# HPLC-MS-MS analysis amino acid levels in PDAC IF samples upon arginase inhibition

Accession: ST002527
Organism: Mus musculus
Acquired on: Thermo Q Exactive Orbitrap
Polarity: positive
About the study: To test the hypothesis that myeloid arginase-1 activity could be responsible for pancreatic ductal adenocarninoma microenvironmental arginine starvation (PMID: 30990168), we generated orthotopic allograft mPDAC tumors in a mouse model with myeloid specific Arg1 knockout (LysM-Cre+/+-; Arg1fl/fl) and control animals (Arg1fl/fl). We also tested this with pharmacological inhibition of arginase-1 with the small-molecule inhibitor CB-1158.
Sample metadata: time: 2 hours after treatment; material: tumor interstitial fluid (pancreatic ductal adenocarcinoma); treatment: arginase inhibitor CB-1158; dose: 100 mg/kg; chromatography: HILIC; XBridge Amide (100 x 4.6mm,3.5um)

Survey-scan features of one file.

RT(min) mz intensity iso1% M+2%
5.20 450.3586 2.4e5 38 -
5.20 446.2947 2.3e5 - -
5.20 91.0534 2.2e5 - -
5.20 416.3720 2.1e5 - -
5.20 368.4240 2.1e5 - -
5.20 325.3210 2.0e5 - -
5.20 272.2945 2.0e5 - -
5.20 314.3410 2.0e5 - -
5.20 335.2209 1.9e5 - -
5.20 312.3616 1.9e5 - -
5.20 313.3210 1.8e5 - -
5.20 467.2240 1.8e5 - -
5.20 346.3098 1.7e5 - -
5.20 490.3209 1.6e5 - -
5.20 243.0990 1.6e5 - -
5.20 423.1977 1.4e5 - -
5.20 372.2741 1.4e5 - -
5.20 156.1382 1.2e5 - -
5.20 469.1950 1.2e5 - -
5.20 282.2787 1.2e5 - -
5.20 379.1732 1.2e5 - -
5.20 353.3524 1.2e5 - -
5.20 399.3575 1.1e5 - -
5.20 472.3416 1.1e5 - -
5.20 317.2113 1.1e5 - -
5.20 298.2736 1.0e5 - -
5.20 299.1490 1.0e5 - -
5.20 337.2370 1.0e5 - -
5.20 231.1232 9.7e4 - -
5.20 184.0732 9.7e4 - -
5.20 124.9996 7.2e4 - -
5.20 335.1459 6.8e4 - -
5.20 362.7592 6.8e4 - -
5.20 274.2739 5.6e4 - -
5.20 106.2910 4.9e4 - -
5.23 483.2225 9.4e5 18 -
5.23 476.3058 8.5e5 27 -
5.23 497.2353 5.9e5 - -
5.23 283.1748 4.2e5 - -
5.23 67.0417 2.8e5 - -
